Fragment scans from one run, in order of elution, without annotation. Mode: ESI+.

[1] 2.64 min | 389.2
mz:263.1 | I:45 / mz:287.1 | I:44 / mz:300.9 | I:63 / mz:302.4 | I:45 / mz:318.9 | I:100 / mz:319.4 | I:45 / mz:322.6 | I:51 / mz:336.9 | I:42 / mz:346.9 | I:60 / mz:364.9 | I:43 / mz:364.9 | I:57 / mz:366.9 | I:69 / mz:371.0 | I:45 / mz:389.2 | I:74

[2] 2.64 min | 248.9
mz:196.9 | I:63 / mz:204.0 | I:33 / mz:208.4 | I:34 / mz:212.9 | I:34 / mz:214.9 | I:62 / mz:215.9 | I:35 / mz:224.5 | I:40 / mz:227.1 | I:45 / mz:232.9 | I:34 / mz:235.1 | I:100 / mz:235.6 | I:40 / mz:236.1 | I:59 / mz:238.6 | I:34 / mz:247.2 | I:36

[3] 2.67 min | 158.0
mz:98.0 | I:29 / mz:105.5 | I:46 / mz:107.0 | I:32 / mz:107.0 | I:96 / mz:116.0 | I:35 / mz:125.0 | I:100 / mz:133.5 | I:34 / mz:134.0 | I:81 / mz:136.0 | I:31 / mz:143.0 | I:32 / mz:147.0 | I:31 / mz:153.0 | I:35 / mz:154.0 | I:31 / mz:155.0 | I:35

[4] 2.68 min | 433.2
mz:305.6 | I:18 / mz:333.7 | I:18 / mz:337.5 | I:16 / mz:365.9 | I:16 / mz:369.6 | I:30 / mz:375.1 | I:17 / mz:378.9 | I:17 / mz:386.0 | I:18 / mz:397.9 | I:16 / mz:412.1 | I:16 / mz:431.2 | I:19 / mz:432.9 | I:22 / mz:433.2 | I:100 / mz:433.3 | I:17

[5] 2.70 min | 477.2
mz:144.1 | I:9 / mz:219.1 | I:9 / mz:275.6 | I:9 / mz:347.6 | I:9 / mz:408.2 | I:10 / mz:415.9 | I:10 / mz:418.2 | I:10 / mz:419.8 | I:9 / mz:420.5 | I:12 / mz:420.9 | I:9 / mz:468.2 | I:9 / mz:473.2 | I:10 / mz:475.7 | I:9 / mz:477.2 | I:100

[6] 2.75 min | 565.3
mz:254.9 | I:10 / mz:304.1 | I:10 / mz:361.7 | I:11 / mz:414.6 | I:10 / mz:449.9 | I:13 / mz:475.1 | I:10 / mz:484.5 | I:12 / mz:510.7 | I:11 / mz:512.3 | I:10 / mz:518.0 | I:10 / mz:520.7 | I:10 / mz:524.3 | I:10 / mz:563.8 | I:10 / mz:565.3 | I:100

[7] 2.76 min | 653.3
mz:126.1 | I:14 / mz:255.1 | I:14 / mz:380.1 | I:13 / mz:391.1 | I:13 / mz:464.9 | I:14 / mz:469.4 | I:15 / mz:474.4 | I:13 / mz:534.8 | I:18 / mz:538.3 | I:15 / mz:562.7 | I:19 / mz:564.8 | I:16 / mz:583.3 | I:13 / mz:636.4 | I:14 / mz:653.3 | I:100

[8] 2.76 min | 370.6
mz:217.1 | I:44 / mz:285.2 | I:45 / mz:287.5 | I:48 / mz:309.4 | I:48 / mz:313.3 | I:44 / mz:331.4 | I:45 / mz:336.9 | I:67 / mz:337.9 | I:64 / mz:341.2 | I:51 / mz:354.2 | I:47 / mz:354.9 | I:100 / mz:355.9 | I:94 / mz:368.2 | I:52 / mz:370.6 | I:69

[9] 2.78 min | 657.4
mz:226.1 | I:27 / mz:275.1 | I:27 / mz:380.1 | I:30 / mz:413.5 | I:26 / mz:463.2 | I:24 / mz:498.3 | I:32 / mz:570.8 | I:24 / mz:604.8 | I:25 / mz:635.0 | I:26 / mz:636.0 | I:26 / mz:655.3 | I:40 / mz:655.4 | I:25 / mz:657.4 | I:100 / mz:657.4 | I:30

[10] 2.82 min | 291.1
mz:113.0 | I:33 / mz:130.0 | I:36 / mz:161.0 | I:55 / mz:163.1 | I:41 / mz:174.9 | I:34 / mz:175.9 | I:34 / mz:193.6 | I:37 / mz:197.0 | I:40 / mz:238.5 | I:43 / mz:241.0 | I:38 / mz:256.4 | I:38 / mz:271.2 | I:33 / mz:271.9 | I:35 / mz:291.1 | I:100

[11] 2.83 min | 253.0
mz:164.0 | I:11 / mz:181.4 | I:12 / mz:198.9 | I:38 / mz:216.9 | I:42 / mz:221.9 | I:11 / mz:230.9 | I:14 / mz:232.9 | I:17 / mz:235.0 | I:100 / mz:235.0 | I:12 / mz:236.0 | I:13 / mz:243.1 | I:12 / mz:251.1 | I:15 / mz:253.0 | I:25 / mz:253.1 | I:11

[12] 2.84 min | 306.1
mz:238.1 | I:23 / mz:240.9 | I:26 / mz:252.9 | I:23 / mz:260.9 | I:45 / mz:261.9 | I:39 / mz:263.9 | I:25 / mz:269.9 | I:23 / mz:277.0 | I:27 / mz:283.0 | I:23 / mz:283.6 | I:26 / mz:286.9 | I:23 / mz:290.9 | I:24 / mz:294.1 | I:26 / mz:306.1 | I:100

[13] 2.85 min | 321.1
mz:109.4 | I:65 / mz:207.9 | I:59 / mz:232.0 | I:59 / mz:241.7 | I:59 / mz:258.2 | I:100 / mz:265.1 | I:56 / mz:268.0 | I:56 / mz:269.9 | I:60 / mz:273.4 | I:63 / mz:289.9 | I:67 / mz:294.0 | I:58 / mz:294.6 | I:63 / mz:299.9 | I:67 / mz:319.2 | I:60

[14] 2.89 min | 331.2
mz:124.1 | I:13 / mz:208.0 | I:15 / mz:229.9 | I:17 / mz:247.1 | I:14 / mz:251.9 | I:15 / mz:270.4 | I:14 / mz:280.9 | I:15 / mz:282.1 | I:14 / mz:291.9 | I:13 / mz:299.9 | I:21 / mz:309.9 | I:13 / mz:310.9 | I:25 / mz:329.2 | I:20 / mz:331.2 | I:100

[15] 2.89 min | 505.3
mz:109.1 | I:20 / mz:339.2 | I:21 / mz:358.4 | I:20 / mz:359.9 | I:21 / mz:372.8 | I:21 / mz:382.9 | I:22 / mz:390.8 | I:20 / mz:403.0 | I:25 / mz:408.8 | I:22 / mz:420.7 | I:22 / mz:479.0 | I:24 / mz:479.9 | I:20 / mz:483.0 | I:25 / mz:505.3 | I:100

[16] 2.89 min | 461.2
mz:181.0 | I:27 / mz:209.1 | I:29 / mz:263.9 | I:26 / mz:274.1 | I:30 / mz:305.2 | I:26 / mz:374.9 | I:28 / mz:377.0 | I:32 / mz:377.5 | I:28 / mz:383.2 | I:28 / mz:414.9 | I:28 / mz:415.8 | I:30 / mz:422.5 | I:31 / mz:449.2 | I:28 / mz:461.2 | I:100

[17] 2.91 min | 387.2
mz:196.6 | I:8 / mz:212.9 | I:8 / mz:225.5 | I:10 / mz:226.6 | I:11 / mz:262.9 | I:8 / mz:263.9 | I:8 / mz:270.9 | I:9 / mz:306.0 | I:9 / mz:319.9 | I:8 / mz:322.4 | I:8 / mz:323.3 | I:8 / mz:329.9 | I:9 / mz:346.9 | I:10 / mz:387.2 | I:100

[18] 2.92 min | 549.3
mz:144.1 | I:61 / mz:217.1 | I:61 / mz:385.2 | I:54 / mz:388.4 | I:60 / mz:424.5 | I:54 / mz:455.4 | I:63 / mz:465.6 | I:65 / mz:471.5 | I:55 / mz:480.5 | I:51 / mz:490.1 | I:55 / mz:505.6 | I:51 / mz:534.2 | I:100 / mz:541.3 | I:56 / mz:549.3 | I:58

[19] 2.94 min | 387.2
mz:184.9 | I:12 / mz:189.1 | I:11 / mz:228.1 | I:11 / mz:265.5 | I:12 / mz:288.9 | I:11 / mz:306.9 | I:11 / mz:319.9 | I:13 / mz:324.1 | I:11 / mz:348.9 | I:15 / mz:362.2 | I:13 / mz:364.9 | I:15 / mz:382.9 | I:16 / mz:385.2 | I:94 / mz:387.2 | I:100

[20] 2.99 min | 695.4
mz:156.1 | I:37 / mz:171.1 | I:31 / mz:293.2 | I:32 / mz:481.3 | I:32 / mz:503.2 | I:33 / mz:522.8 | I:32 / mz:538.3 | I:35 / mz:559.3 | I:34 / mz:568.0 | I:32 / mz:609.7 | I:31 / mz:635.8 | I:35 / mz:677.2 | I:33 / mz:693.4 | I:31 / mz:695.4 | I:100

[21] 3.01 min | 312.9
mz:115.8 | I:27 / mz:239.9 | I:25 / mz:251.9 | I:23 / mz:258.9 | I:43 / mz:260.9 | I:23 / mz:269.9 | I:25 / mz:273.6 | I:26 / mz:276.9 | I:46 / mz:278.9 | I:39 / mz:282.1 | I:26 / mz:284.4 | I:23 / mz:294.9 | I:100 / mz:308.9 | I:27 / mz:312.9 | I:36

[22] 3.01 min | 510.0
mz:357.9 | I:49 / mz:370.9 | I:47 / mz:391.4 | I:62 / mz:394.9 | I:55 / mz:396.8 | I:66 / mz:436.5 | I:47 / mz:440.5 | I:73 / mz:446.8 | I:100 / mz:469.5 | I:67 / mz:481.3 | I:47 / mz:484.8 | I:55 / mz:487.2 | I:48 / mz:492.3 | I:58 / mz:492.8 | I:49

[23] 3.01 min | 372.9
mz:201.0 | I:54 / mz:272.9 | I:58 / mz:297.9 | I:54 / mz:309.9 | I:58 / mz:318.4 | I:66 / mz:319.9 | I:57 / mz:321.2 | I:52 / mz:327.9 | I:55 / mz:336.9 | I:80 / mz:337.9 | I:53 / mz:338.9 | I:74 / mz:338.9 | I:54 / mz:354.9 | I:100 / mz:372.9 | I:100

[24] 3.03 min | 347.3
mz:204.9 | I:35 / mz:232.9 | I:35 / mz:265.1 | I:33 / mz:267.0 | I:34 / mz:271.9 | I:34 / mz:272.9 | I:47 / mz:278.4 | I:42 / mz:302.9 | I:40 / mz:319.9 | I:39 / mz:322.9 | I:35 / mz:329.9 | I:34 / mz:330.5 | I:34 / mz:340.6 | I:46 / mz:347.3 | I:100

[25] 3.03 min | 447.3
mz:128.2 | I:32 / mz:223.9 | I:38 / mz:277.1 | I:32 / mz:299.9 | I:35 / mz:317.5 | I:32 / mz:360.4 | I:35 / mz:368.7 | I:30 / mz:384.9 | I:37 / mz:396.2 | I:34 / mz:398.3 | I:38 / mz:406.5 | I:34 / mz:414.9 | I:40 / mz:445.2 | I:31 / mz:447.3 | I:100

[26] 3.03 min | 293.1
mz:158.9 | I:51 / mz:183.0 | I:50 / mz:184.1 | I:55 / mz:216.9 | I:47 / mz:226.6 | I:46 / mz:241.9 | I:44 / mz:245.6 | I:46 / mz:249.6 | I:53 / mz:250.0 | I:56 / mz:252.9 | I:46 / mz:258.3 | I:47 / mz:271.0 | I:44 / mz:293.1 | I:100 / mz:293.2 | I:54

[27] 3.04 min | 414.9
mz:192.0 | I:37 / mz:240.1 | I:46 / mz:295.5 | I:46 / mz:311.9 | I:40 / mz:329.9 | I:100 / mz:346.9 | I:38 / mz:354.9 | I:42 / mz:359.9 | I:40 / mz:364.5 | I:44 / mz:368.9 | I:46 / mz:388.9 | I:40 / mz:411.1 | I:38 / mz:412.2 | I:37 / mz:412.9 | I:46

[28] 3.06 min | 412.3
mz:200.2 | I:38 / mz:209.1 | I:60 / mz:260.6 | I:45 / mz:262.1 | I:40 / mz:289.6 | I:37 / mz:317.1 | I:38 / mz:320.2 | I:59 / mz:333.2 | I:40 / mz:337.3 | I:73 / mz:368.7 | I:38 / mz:373.9 | I:40 / mz:377.1 | I:40 / mz:377.7 | I:47 / mz:412.3 | I:100

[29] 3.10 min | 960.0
mz:225.1 | I:28 / mz:574.3 | I:32 / mz:677.5 | I:47 / mz:701.2 | I:32 / mz:764.4 | I:30 / mz:793.6 | I:31 / mz:794.2 | I:56 / mz:806.6 | I:25 / mz:812.0 | I:24 / mz:830.6 | I:32 / mz:900.4 | I:31 / mz:910.6 | I:27 / mz:920.2 | I:26 / mz:960.0 | I:100

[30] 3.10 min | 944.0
mz:513.1 | I:39 / mz:691.4 | I:60 / mz:746.0 | I:40 / mz:748.1 | I:67 / mz:775.6 | I:35 / mz:840.4 | I:47 / mz:843.1 | I:41 / mz:853.0 | I:47 / mz:864.6 | I:38 / mz:870.5 | I:35 / mz:880.1 | I:44 / mz:888.6 | I:44 / mz:904.9 | I:36 / mz:944.0 | I:100

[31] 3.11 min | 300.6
mz:214.6 | I:28 / mz:218.9 | I:30 / mz:230.9 | I:27 / mz:234.9 | I:28 / mz:243.4 | I:28 / mz:243.6 | I:32 / mz:252.6 | I:83 / mz:261.6 | I:100 / mz:261.9 | I:32 / mz:262.1 | I:28 / mz:262.2 | I:32 / mz:269.0 | I:30 / mz:282.2 | I:30 / mz:299.1 | I:27

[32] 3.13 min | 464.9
mz:123.1 | I:35 / mz:267.1 | I:34 / mz:274.4 | I:47 / mz:276.5 | I:35 / mz:285.9 | I:36 / mz:378.1 | I:36 / mz:381.1 | I:37 / mz:401.2 | I:39 / mz:412.3 | I:48 / mz:413.3 | I:39 / mz:423.5 | I:37 / mz:426.4 | I:35 / mz:427.1 | I:36 / mz:430.3 | I:100

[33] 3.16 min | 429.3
mz:132.1 | I:40 / mz:189.4 | I:49 / mz:194.2 | I:42 / mz:196.0 | I:42 / mz:249.5 | I:46 / mz:317.0 | I:41 / mz:345.2 | I:40 / mz:354.9 | I:37 / mz:358.8 | I:38 / mz:380.9 | I:41 / mz:388.9 | I:40 / mz:393.6 | I:40 / mz:407.9 | I:39 / mz:429.3 | I:100

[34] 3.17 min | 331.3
mz:132.1 | I:9 / mz:149.1 | I:13 / mz:183.2 | I:13 / mz:224.2 | I:11 / mz:225.0 | I:8 / mz:267.9 | I:8 / mz:269.9 | I:8 / mz:270.2 | I:36 / mz:271.2 | I:8 / mz:280.9 | I:8 / mz:290.9 | I:14 / mz:291.0 | I:8 / mz:298.9 | I:8 / mz:331.3 | I:100

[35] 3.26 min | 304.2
mz:106.0 | I:100 / mz:130.0 | I:31 / mz:205.9 | I:40 / mz:234.4 | I:31 / mz:241.1 | I:34 / mz:242.1 | I:37 / mz:251.7 | I:35 / mz:256.0 | I:35 / mz:263.0 | I:37 / mz:272.2 | I:32 / mz:274.9 | I:35 / mz:286.2 | I:77 / mz:286.9 | I:31 / mz:304.2 | I:86

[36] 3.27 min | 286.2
mz:188.1 | I:38 / mz:228.1 | I:42 / mz:228.6 | I:35 / mz:243.9 | I:37 / mz:244.4 | I:34 / mz:244.9 | I:100 / mz:252.9 | I:36 / mz:256.9 | I:37 / mz:260.9 | I:34 / mz:267.9 | I:34 / mz:269.9 | I:62 / mz:274.3 | I:34 / mz:278.9 | I:34 / mz:284.0 | I:46

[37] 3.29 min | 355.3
mz:106.1 | I:11 / mz:133.1 | I:15 / mz:156.1 | I:12 / mz:211.1 | I:24 / mz:224.1 | I:12 / mz:245.1 | I:12 / mz:259.2 | I:11 / mz:261.6 | I:11 / mz:286.1 | I:11 / mz:290.9 | I:19 / mz:298.9 | I:14 / mz:309.1 | I:12 / mz:324.2 | I:12 / mz:355.3 | I:100

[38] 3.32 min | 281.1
mz:204.2 | I:70 / mz:215.1 | I:59 / mz:217.4 | I:60 / mz:224.1 | I:65 / mz:227.1 | I:59 / mz:234.9 | I:89 / mz:239.9 | I:65 / mz:247.1 | I:60 / mz:252.0 | I:59 / mz:252.9 | I:82 / mz:260.9 | I:63 / mz:261.4 | I:61 / mz:272.1 | I:100 / mz:278.1 | I:79

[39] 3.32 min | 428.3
mz:237.1 | I:69 / mz:254.9 | I:77 / mz:284.9 | I:69 / mz:286.2 | I:67 / mz:323.9 | I:69 / mz:327.9 | I:64 / mz:328.9 | I:100 / mz:339.7 | I:66 / mz:339.9 | I:69 / mz:343.7 | I:65 / mz:380.4 | I:74 / mz:393.3 | I:67 / mz:398.9 | I:66 / mz:428.3 | I:66

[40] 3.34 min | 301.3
mz:144.9 | I:16 / mz:171.9 | I:15 / mz:173.6 | I:15 / mz:194.9 | I:19 / mz:230.9 | I:24 / mz:233.6 | I:15 / mz:233.9 | I:15 / mz:240.2 | I:100 / mz:241.2 | I:23 / mz:248.9 | I:19 / mz:253.6 | I:17 / mz:270.9 | I:17 / mz:290.4 | I:15 / mz:301.3 | I:36

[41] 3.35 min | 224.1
mz:123.0 | I:33 / mz:152.9 | I:31 / mz:157.0 | I:50 / mz:160.0 | I:40 / mz:165.0 | I:42 / mz:167.0 | I:65 / mz:173.0 | I:32 / mz:181.1 | I:31 / mz:185.0 | I:100 / mz:185.4 | I:31 / mz:189.1 | I:39 / mz:197.7 | I:35 / mz:201.0 | I:32 / mz:208.0 | I:94

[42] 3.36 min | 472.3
mz:201.1 | I:15 / mz:290.0 | I:17 / mz:306.9 | I:26 / mz:347.6 | I:16 / mz:392.8 | I:16 / mz:396.8 | I:19 / mz:404.2 | I:17 / mz:410.6 | I:20 / mz:413.0 | I:18 / mz:425.8 | I:17 / mz:428.8 | I:17 / mz:433.5 | I:20 / mz:454.3 | I:16 / mz:472.3 | I:100

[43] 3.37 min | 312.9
mz:107.4 | I:32 / mz:232.8 | I:33 / mz:233.9 | I:36 / mz:257.4 | I:32 / mz:258.9 | I:55 / mz:269.9 | I:58 / mz:276.9 | I:90 / mz:277.9 | I:55 / mz:284.5 | I:32 / mz:286.9 | I:31 / mz:294.9 | I:100 / mz:295.9 | I:55 / mz:296.9 | I:68 / mz:312.9 | I:34

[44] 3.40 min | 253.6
mz:107.1 | I:13 / mz:121.1 | I:11 / mz:191.9 | I:12 / mz:198.9 | I:13 / mz:213.4 | I:12 / mz:214.9 | I:12 / mz:216.9 | I:34 / mz:217.7 | I:12 / mz:235.0 | I:100 / mz:235.9 | I:27 / mz:237.2 | I:12 / mz:239.9 | I:16 / mz:240.4 | I:14 / mz:253.6 | I:24

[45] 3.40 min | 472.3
mz:329.9 | I:12 / mz:340.1 | I:10 / mz:385.5 | I:9 / mz:389.1 | I:8 / mz:389.2 | I:8 / mz:394.9 | I:8 / mz:395.2 | I:11 / mz:397.9 | I:9 / mz:405.8 | I:9 / mz:417.8 | I:10 / mz:438.0 | I:8 / mz:454.2 | I:8 / mz:462.1 | I:9 / mz:472.3 | I:100

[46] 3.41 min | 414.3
mz:102.4 | I:51 / mz:201.9 | I:51 / mz:305.8 | I:55 / mz:321.8 | I:50 / mz:330.8 | I:61 / mz:331.9 | I:100 / mz:332.9 | I:85 / mz:337.1 | I:54 / mz:357.9 | I:53 / mz:370.9 | I:80 / mz:382.1 | I:50 / mz:387.3 | I:53 / mz:411.2 | I:50 / mz:414.3 | I:65

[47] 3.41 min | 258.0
mz:159.0 | I:26 / mz:190.9 | I:28 / mz:198.9 | I:45 / mz:199.9 | I:34 / mz:200.9 | I:47 / mz:214.9 | I:27 / mz:230.9 | I:43 / mz:234.9 | I:100 / mz:235.6 | I:30 / mz:235.9 | I:34 / mz:242.9 | I:27 / mz:243.9 | I:29 / mz:249.0 | I:29 / mz:250.9 | I:29

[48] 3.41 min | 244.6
mz:157.0 | I:51 / mz:170.4 | I:57 / mz:176.6 | I:57 / mz:191.9 | I:100 / mz:194.5 | I:67 / mz:198.1 | I:52 / mz:200.6 | I:54 / mz:203.1 | I:49 / mz:205.1 | I:65 / mz:222.9 | I:49 / mz:224.8 | I:53 / mz:230.9 | I:55 / mz:234.9 | I:63 / mz:239.9 | I:93

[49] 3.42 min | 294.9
mz:107.1 | I:19 / mz:140.9 | I:18 / mz:151.1 | I:20 / mz:214.9 | I:29 / mz:230.1 | I:20 / mz:244.6 | I:33 / mz:245.6 | I:21 / mz:250.9 | I:19 / mz:251.9 | I:23 / mz:253.6 | I:100 / mz:254.1 | I:71 / mz:257.0 | I:19 / mz:270.9 | I:30 / mz:273.1 | I:19

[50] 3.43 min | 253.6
mz:198.9 | I:18 / mz:216.9 | I:46 / mz:217.9 | I:15 / mz:230.9 | I:21 / mz:235.0 | I:100 / mz:235.9 | I:21 / mz:236.9 | I:24 / mz:239.9 | I:20 / mz:240.4 | I:20 / mz:244.6 | I:40 / mz:245.1 | I:18 / mz:248.9 | I:28 / mz:249.2 | I:17 / mz:253.6 | I:70

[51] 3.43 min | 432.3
mz:259.0 | I:43 / mz:313.2 | I:52 / mz:314.9 | I:43 / mz:318.9 | I:44 / mz:332.4 | I:50 / mz:339.0 | I:43 / mz:356.9 | I:44 / mz:363.1 | I:48 / mz:378.8 | I:49 / mz:382.2 | I:44 / mz:385.6 | I:54 / mz:414.3 | I:100 / mz:415.3 | I:57 / mz:416.9 | I:71

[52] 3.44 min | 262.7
mz:121.8 | I:16 / mz:123.7 | I:13 / mz:187.6 | I:14 / mz:216.9 | I:13 / mz:222.6 | I:14 / mz:235.6 | I:50 / mz:244.6 | I:31 / mz:244.9 | I:25 / mz:245.9 | I:18 / mz:253.6 | I:100 / mz:254.1 | I:51 / mz:254.6 | I:18 / mz:262.7 | I:13 / mz:262.9 | I:15

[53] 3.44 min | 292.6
mz:147.1 | I:26 / mz:170.6 | I:29 / mz:179.6 | I:30 / mz:195.3 | I:28 / mz:213.7 | I:29 / mz:244.6 | I:33 / mz:245.1 | I:27 / mz:251.9 | I:36 / mz:252.4 | I:31 / mz:253.6 | I:100 / mz:254.1 | I:27 / mz:254.9 | I:26 / mz:267.9 | I:33 / mz:273.6 | I:33

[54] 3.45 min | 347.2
mz:218.1 | I:17 / mz:224.9 | I:26 / mz:256.9 | I:21 / mz:269.9 | I:17 / mz:269.9 | I:18 / mz:272.9 | I:17 / mz:284.9 | I:19 / mz:293.9 | I:18 / mz:294.1 | I:21 / mz:298.9 | I:18 / mz:316.9 | I:19 / mz:320.9 | I:20 / mz:328.4 | I:22 / mz:347.2 | I:100

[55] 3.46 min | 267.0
mz:134.9 | I:41 / mz:156.6 | I:44 / mz:213.0 | I:44 / mz:221.6 | I:45 / mz:222.9 | I:43 / mz:225.2 | I:40 / mz:233.2 | I:43 / mz:239.9 | I:47 / mz:242.6 | I:47 / mz:245.1 | I:41 / mz:253.6 | I:100 / mz:254.9 | I:43 / mz:265.1 | I:43 / mz:265.1 | I:41

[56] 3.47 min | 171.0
mz:104.2 | I:36 / mz:113.9 | I:37 / mz:116.9 | I:62 / mz:125.0 | I:39 / mz:126.0 | I:36 / mz:129.0 | I:36 / mz:130.0 | I:100 / mz:134.9 | I:63 / mz:137.5 | I:49 / mz:148.0 | I:58 / mz:153.0 | I:36 / mz:155.0 | I:39 / mz:171.0 | I:38 / mz:171.0 | I:39

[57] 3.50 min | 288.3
mz:236.0 | I:24 / mz:236.9 | I:26 / mz:241.4 | I:27 / mz:242.9 | I:27 / mz:244.9 | I:39 / mz:262.9 | I:27 / mz:266.9 | I:26 / mz:267.9 | I:40 / mz:269.5 | I:25 / mz:274.9 | I:25 / mz:275.9 | I:26 / mz:288.2 | I:27 / mz:288.3 | I:100 / mz:288.3 | I:27

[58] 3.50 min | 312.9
mz:152.4 | I:21 / mz:234.9 | I:24 / mz:245.9 | I:21 / mz:260.9 | I:44 / mz:267.9 | I:21 / mz:271.9 | I:23 / mz:276.9 | I:38 / mz:282.0 | I:22 / mz:283.9 | I:23 / mz:286.9 | I:24 / mz:289.9 | I:23 / mz:294.9 | I:100 / mz:297.2 | I:21 / mz:312.9 | I:36

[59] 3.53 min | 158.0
mz:98.0 | I:27 / mz:107.0 | I:37 / mz:107.0 | I:99 / mz:116.0 | I:27 / mz:116.9 | I:34 / mz:125.0 | I:30 / mz:127.0 | I:33 / mz:127.0 | I:35 / mz:134.0 | I:100 / mz:143.0 | I:37 / mz:143.5 | I:36 / mz:144.0 | I:36 / mz:146.1 | I:28 / mz:158.0 | I:32

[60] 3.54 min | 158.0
mz:107.0 | I:29 / mz:107.0 | I:45 / mz:108.0 | I:26 / mz:112.0 | I:25 / mz:116.0 | I:26 / mz:117.0 | I:100 / mz:125.0 | I:28 / mz:125.0 | I:32 / mz:134.0 | I:52 / mz:134.9 | I:22 / mz:135.0 | I:28 / mz:143.0 | I:49 / mz:143.5 | I:27 / mz:149.5 | I:30

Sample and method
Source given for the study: Montastraea annularis
Mass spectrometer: maXis
Study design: Microbial isolates associated with the coral Montastraea annularis were profiled by mass spectrometry for molecular networking. The runs include isolate extracts, a media blank and a solvent blank.
Method: maXis
Dataset: M annularis microbial community isolates
MassIVE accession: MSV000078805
